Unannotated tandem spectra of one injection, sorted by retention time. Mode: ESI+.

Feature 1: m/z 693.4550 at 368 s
productMz 623.4229 rel_int 6
productMz 622.4221 rel_int 35
productMz 621.4207 rel_int 100
productMz 133.0784 rel_int 5
productMz 132.0771 rel_int 5
productMz 131.0745 rel_int 15

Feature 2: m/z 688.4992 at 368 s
productMz 621.4221 rel_int 13
productMz 305.1991 rel_int 3
productMz 301.1586 rel_int 3
productMz 247.1569 rel_int 5
productMz 189.1165 rel_int 15
productMz 175.1360 rel_int 7
productMz 132.0782 rel_int 8
productMz 131.0749 rel_int 100
productMz 117.0957 rel_int 7
productMz 103.0801 rel_int 16

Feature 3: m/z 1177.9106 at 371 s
productMz 787.6006 rel_int 2
productMz 786.5970 rel_int 9
productMz 785.5934 rel_int 16
productMz 767.5831 rel_int 3
productMz 393.3022 rel_int 2
productMz 376.2955 rel_int 5
productMz 375.2921 rel_int 20
productMz 359.2879 rel_int 3
productMz 358.2851 rel_int 26
productMz 357.2817 rel_int 100
productMz 339.2710 rel_int 5

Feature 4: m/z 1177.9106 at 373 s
productMz 786.5963 rel_int 6
productMz 785.5928 rel_int 12
productMz 767.5828 rel_int 2
productMz 376.2949 rel_int 5
productMz 375.2920 rel_int 18
productMz 359.2872 rel_int 4
productMz 358.2846 rel_int 25
productMz 357.2815 rel_int 100
productMz 339.2708 rel_int 5

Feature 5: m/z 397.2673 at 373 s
productMz 358.2833 rel_int 23
productMz 357.2801 rel_int 100
productMz 339.2686 rel_int 23
productMz 275.2030 rel_int 21
productMz 215.1832 rel_int 32
productMz 189.1656 rel_int 20
productMz 175.1517 rel_int 30
productMz 173.1367 rel_int 20
productMz 161.1380 rel_int 32
productMz 150.0958 rel_int 58
productMz 149.1389 rel_int 23
productMz 147.1201 rel_int 27
productMz 135.1216 rel_int 55
productMz 133.0644 rel_int 37
productMz 121.1058 rel_int 23
productMz 107.0892 rel_int 23
productMz 95.0913 rel_int 26
productMz 85.0337 rel_int 59

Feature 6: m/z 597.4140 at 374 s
productMz 462.2686 rel_int 27
productMz 386.3515 rel_int 28
productMz 385.3490 rel_int 86
productMz 368.3405 rel_int 33
productMz 367.3382 rel_int 100
productMz 337.2552 rel_int 11
productMz 257.2303 rel_int 26
productMz 255.2148 rel_int 18
productMz 203.1828 rel_int 14
productMz 189.1675 rel_int 11
productMz 177.1678 rel_int 13
productMz 163.1529 rel_int 14
productMz 159.0328 rel_int 17
productMz 149.1362 rel_int 17
productMz 142.0250 rel_int 10
productMz 141.0224 rel_int 84
productMz 135.1216 rel_int 10
productMz 127.1166 rel_int 12

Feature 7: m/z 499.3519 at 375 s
productMz 497.3260 rel_int 100
productMz 496.2994 rel_int 6
productMz 479.3181 rel_int 8
productMz 479.2899 rel_int 6
productMz 462.2729 rel_int 8
productMz 337.2528 rel_int 8
productMz 306.2828 rel_int 15
productMz 227.1532 rel_int 6
productMz 223.1704 rel_int 6
productMz 195.0065 rel_int 75
productMz 185.1382 rel_int 7
productMz 165.0941 rel_int 7
productMz 161.1355 rel_int 7
productMz 149.1007 rel_int 20
productMz 147.1201 rel_int 10
productMz 133.1050 rel_int 6
productMz 109.0684 rel_int 6
productMz 107.0897 rel_int 6

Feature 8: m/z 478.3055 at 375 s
productMz 339.2696 rel_int 2
productMz 308.2899 rel_int 2
productMz 307.2853 rel_int 24
productMz 306.2823 rel_int 100
productMz 189.1308 rel_int 6
productMz 175.1168 rel_int 2
productMz 149.1004 rel_int 14
productMz 135.1207 rel_int 2

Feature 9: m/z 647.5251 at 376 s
productMz 315.2564 rel_int 3
productMz 298.2478 rel_int 6
productMz 297.2455 rel_int 31
productMz 280.2383 rel_int 19
productMz 279.2348 rel_int 100
productMz 262.2267 rel_int 4
productMz 261.2252 rel_int 20
productMz 243.2146 rel_int 7
productMz 165.1311 rel_int 3
productMz 161.1364 rel_int 4
productMz 155.1107 rel_int 3
productMz 147.1206 rel_int 2
productMz 135.1225 rel_int 3
productMz 123.1206 rel_int 6
productMz 121.1065 rel_int 3
productMz 109.1054 rel_int 7
productMz 95.0902 rel_int 6
productMz 81.0766 rel_int 2

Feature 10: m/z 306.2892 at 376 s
productMz 208.1717 rel_int 48
productMz 135.1239 rel_int 29
productMz 135.0870 rel_int 30
productMz 98.0660 rel_int 100
productMz 95.0904 rel_int 59
productMz 91.0586 rel_int 47
productMz 81.0747 rel_int 35

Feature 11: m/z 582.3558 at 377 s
productMz 357.2725 rel_int 2
productMz 356.2687 rel_int 18
productMz 355.2660 rel_int 70
productMz 337.2559 rel_int 3
productMz 247.1732 rel_int 3
productMz 245.1568 rel_int 5
productMz 227.1842 rel_int 2
productMz 199.1519 rel_int 2
productMz 193.0726 rel_int 10
productMz 192.0698 rel_int 95
productMz 175.0621 rel_int 8
productMz 174.0591 rel_int 69
productMz 159.1212 rel_int 3
productMz 147.1218 rel_int 2
productMz 147.0674 rel_int 10
productMz 146.0643 rel_int 100

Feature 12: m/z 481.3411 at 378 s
productMz 478.3284 rel_int 2
productMz 463.3255 rel_int 2
productMz 397.2735 rel_int 4
productMz 308.2855 rel_int 4
productMz 307.2852 rel_int 40
productMz 306.2828 rel_int 100
productMz 189.1323 rel_int 5
productMz 184.0779 rel_int 13
productMz 175.1151 rel_int 3
productMz 161.1335 rel_int 3
productMz 159.1208 rel_int 2
productMz 151.0794 rel_int 2
productMz 149.1003 rel_int 11
productMz 135.1199 rel_int 2
productMz 93.0766 rel_int 2

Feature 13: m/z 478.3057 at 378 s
productMz 337.2738 rel_int 3
productMz 307.2847 rel_int 21
productMz 306.2832 rel_int 100
productMz 203.1487 rel_int 4
productMz 201.1677 rel_int 2
productMz 191.1096 rel_int 3
productMz 189.1313 rel_int 12
productMz 184.0770 rel_int 3
productMz 175.1154 rel_int 3
productMz 159.1216 rel_int 3
productMz 150.1037 rel_int 4
productMz 149.1346 rel_int 4
productMz 149.1012 rel_int 36
productMz 147.1208 rel_int 3
productMz 133.1054 rel_int 3
productMz 121.1059 rel_int 3
productMz 109.1054 rel_int 4
productMz 93.0752 rel_int 3

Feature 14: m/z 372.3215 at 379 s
productMz 357.2809 rel_int 13
productMz 355.2668 rel_int 9
productMz 337.2557 rel_int 8
productMz 313.2394 rel_int 25
productMz 211.2091 rel_int 8
productMz 175.1537 rel_int 5
productMz 161.1372 rel_int 10
productMz 149.1387 rel_int 6
productMz 147.1228 rel_int 8
productMz 145.1077 rel_int 6
productMz 144.1064 rel_int 18
productMz 133.1048 rel_int 10
productMz 123.1226 rel_int 6
productMz 121.1058 rel_int 14
productMz 109.1066 rel_int 6
productMz 107.0911 rel_int 8
productMz 95.0908 rel_int 10
productMz 85.0336 rel_int 100

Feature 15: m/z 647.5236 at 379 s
productMz 315.2561 rel_int 3
productMz 298.2484 rel_int 6
productMz 297.2457 rel_int 26
productMz 280.2390 rel_int 19
productMz 279.2351 rel_int 100
productMz 262.2272 rel_int 3
productMz 261.2256 rel_int 17
productMz 243.2143 rel_int 6
productMz 161.1367 rel_int 3
productMz 147.1204 rel_int 3
productMz 137.1368 rel_int 4
productMz 135.1212 rel_int 4
productMz 133.1069 rel_int 3
productMz 123.1218 rel_int 4
productMz 121.1063 rel_int 4
productMz 109.1065 rel_int 6
productMz 95.0907 rel_int 6
productMz 81.0745 rel_int 3

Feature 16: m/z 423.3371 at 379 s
productMz 389.3108 rel_int 9
productMz 371.2934 rel_int 6
productMz 203.1477 rel_int 6
productMz 189.1315 rel_int 17
productMz 177.0967 rel_int 6
productMz 175.1138 rel_int 7
productMz 163.0801 rel_int 8
productMz 151.0810 rel_int 6
productMz 150.1049 rel_int 14
productMz 149.1377 rel_int 6
productMz 149.1007 rel_int 100
productMz 145.1068 rel_int 7
productMz 137.0638 rel_int 23
productMz 123.0488 rel_int 33
productMz 121.1038 rel_int 6
productMz 109.1050 rel_int 7
productMz 107.0899 rel_int 7
productMz 81.0745 rel_int 7

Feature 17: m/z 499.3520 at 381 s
productMz 497.8059 rel_int 11
productMz 497.3211 rel_int 100
productMz 496.3130 rel_int 3
productMz 481.3334 rel_int 2
productMz 479.3192 rel_int 3
productMz 462.3014 rel_int 3
productMz 461.7950 rel_int 6
productMz 461.2930 rel_int 7
productMz 334.2510 rel_int 3
productMz 333.2440 rel_int 12
productMz 195.0092 rel_int 3
productMz 184.0798 rel_int 3
productMz 175.1549 rel_int 3
productMz 149.1007 rel_int 4
productMz 131.0744 rel_int 3
productMz 126.0262 rel_int 4
productMz 109.1062 rel_int 2
productMz 95.0898 rel_int 4

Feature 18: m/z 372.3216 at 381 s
productMz 357.2846 rel_int 18
productMz 313.2435 rel_int 11
productMz 261.1879 rel_int 10
productMz 211.2132 rel_int 10
productMz 203.1459 rel_int 13
productMz 189.1318 rel_int 94
productMz 175.1549 rel_int 13
productMz 175.1168 rel_int 25
productMz 174.1079 rel_int 12
productMz 161.1381 rel_int 16
productMz 149.1008 rel_int 100
productMz 145.0640 rel_int 12
productMz 135.1219 rel_int 18
productMz 133.1041 rel_int 16
productMz 123.1228 rel_int 10
productMz 107.0906 rel_int 14
productMz 95.0910 rel_int 20
productMz 85.0335 rel_int 34

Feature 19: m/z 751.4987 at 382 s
productMz 681.4642 rel_int 9
productMz 680.4656 rel_int 42
productMz 679.4620 rel_int 100
productMz 131.0754 rel_int 28

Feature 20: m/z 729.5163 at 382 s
productMz 339.2547 rel_int 3
productMz 247.1570 rel_int 3
productMz 189.1158 rel_int 9
productMz 175.1371 rel_int 8
productMz 161.1211 rel_int 2
productMz 132.0781 rel_int 10
productMz 131.0746 rel_int 100
productMz 117.0958 rel_int 11
productMz 103.0796 rel_int 17
productMz 99.0859 rel_int 2

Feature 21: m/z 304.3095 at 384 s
productMz 213.2444 rel_int 13
productMz 212.2410 rel_int 100
productMz 92.0618 rel_int 6
productMz 91.0592 rel_int 77

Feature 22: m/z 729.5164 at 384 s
productMz 299.1428 rel_int 4
productMz 247.1546 rel_int 3
productMz 233.1788 rel_int 3
productMz 189.1156 rel_int 8
productMz 175.1384 rel_int 6
productMz 132.0777 rel_int 9
productMz 131.0748 rel_int 100
productMz 117.0951 rel_int 12
productMz 103.0800 rel_int 23

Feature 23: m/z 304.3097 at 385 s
productMz 213.2444 rel_int 12
productMz 212.2411 rel_int 94
productMz 92.0624 rel_int 8
productMz 91.0592 rel_int 100

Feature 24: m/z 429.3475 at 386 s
productMz 412.3285 rel_int 38
productMz 411.3287 rel_int 100
productMz 255.2142 rel_int 23
productMz 253.1985 rel_int 12
productMz 213.1699 rel_int 24
productMz 201.1704 rel_int 12
productMz 199.1507 rel_int 12
productMz 175.1159 rel_int 17
productMz 173.1366 rel_int 12
productMz 159.1217 rel_int 16
productMz 147.1223 rel_int 27
productMz 145.1057 rel_int 23
productMz 135.1202 rel_int 13
productMz 133.1048 rel_int 19
productMz 123.1216 rel_int 14
productMz 121.1044 rel_int 14
productMz 109.1056 rel_int 19
productMz 107.0906 rel_int 15

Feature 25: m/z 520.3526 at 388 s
productMz 502.3308 rel_int 4
productMz 337.2764 rel_int 3
productMz 258.1135 rel_int 3
productMz 185.0804 rel_int 6
productMz 184.0773 rel_int 100
productMz 125.0043 rel_int 7
productMz 104.1117 rel_int 24
productMz 86.1016 rel_int 5

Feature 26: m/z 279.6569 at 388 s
productMz 216.9813 rel_int 26
productMz 210.9708 rel_int 9
productMz 198.9708 rel_int 28
productMz 190.9650 rel_int 10
productMz 184.0771 rel_int 100
productMz 180.9602 rel_int 26
productMz 172.9563 rel_int 14
productMz 163.0214 rel_int 8
productMz 162.9515 rel_int 13
productMz 154.9456 rel_int 23
productMz 149.0219 rel_int 13
productMz 136.9358 rel_int 28
productMz 131.0065 rel_int 19
productMz 125.0042 rel_int 21
productMz 112.9950 rel_int 20
productMz 104.1116 rel_int 55
productMz 86.1023 rel_int 21
productMz 81.0751 rel_int 10

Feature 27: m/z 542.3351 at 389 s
productMz 502.3271 rel_int 4
productMz 484.2561 rel_int 28
productMz 483.2501 rel_int 100
productMz 367.3394 rel_int 13
productMz 337.2780 rel_int 12
productMz 283.2480 rel_int 6
productMz 257.2288 rel_int 4
productMz 203.1838 rel_int 5
productMz 184.0770 rel_int 64
productMz 166.0919 rel_int 4
productMz 163.1527 rel_int 4
productMz 161.1358 rel_int 7
productMz 159.1218 rel_int 5
productMz 147.1219 rel_int 5
productMz 146.9864 rel_int 22
productMz 125.0040 rel_int 4
productMz 104.1118 rel_int 46
productMz 86.1011 rel_int 6

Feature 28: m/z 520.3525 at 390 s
productMz 502.3315 rel_int 4
productMz 337.2763 rel_int 3
productMz 258.1125 rel_int 3
productMz 185.0805 rel_int 6
productMz 184.0772 rel_int 100
productMz 125.0043 rel_int 7
productMz 104.1117 rel_int 24
productMz 86.1016 rel_int 6

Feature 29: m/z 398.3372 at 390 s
productMz 396.3502 rel_int 6
productMz 379.3148 rel_int 6
productMz 339.2553 rel_int 19
productMz 237.2239 rel_int 5
productMz 189.1676 rel_int 4
productMz 161.1354 rel_int 6
productMz 159.1208 rel_int 5
productMz 149.1364 rel_int 5
productMz 147.1221 rel_int 5
productMz 145.1087 rel_int 4
productMz 144.1063 rel_int 14
productMz 135.1217 rel_int 7
productMz 131.0888 rel_int 4
productMz 121.1070 rel_int 7
productMz 107.0913 rel_int 5
productMz 95.0903 rel_int 9
productMz 85.0337 rel_int 100
productMz 81.0754 rel_int 5

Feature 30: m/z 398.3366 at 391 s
productMz 396.3480 rel_int 8
productMz 379.3190 rel_int 11
productMz 339.2568 rel_int 16
productMz 189.1330 rel_int 6
productMz 175.1502 rel_int 5
productMz 161.1383 rel_int 6
productMz 157.1044 rel_int 6
productMz 149.1034 rel_int 6
productMz 147.1212 rel_int 7
productMz 144.1057 rel_int 14
productMz 135.1205 rel_int 13
productMz 133.1051 rel_int 9
productMz 121.1054 rel_int 11
productMz 109.1068 rel_int 7
productMz 107.0915 rel_int 9
productMz 95.0906 rel_int 7
productMz 86.0362 rel_int 8
productMz 85.0338 rel_int 100

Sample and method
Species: Mus musculus
MS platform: impact
Run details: extract: 50% methanol; health: healthy; latitude and longitude as deposited: 32.84 N, 117.26 W; treatment: uninfected control; method: LC-MS C18 positive ESI, maXis Impact; time: day 21 post-infection; material: feces; infection phase: post
Accession: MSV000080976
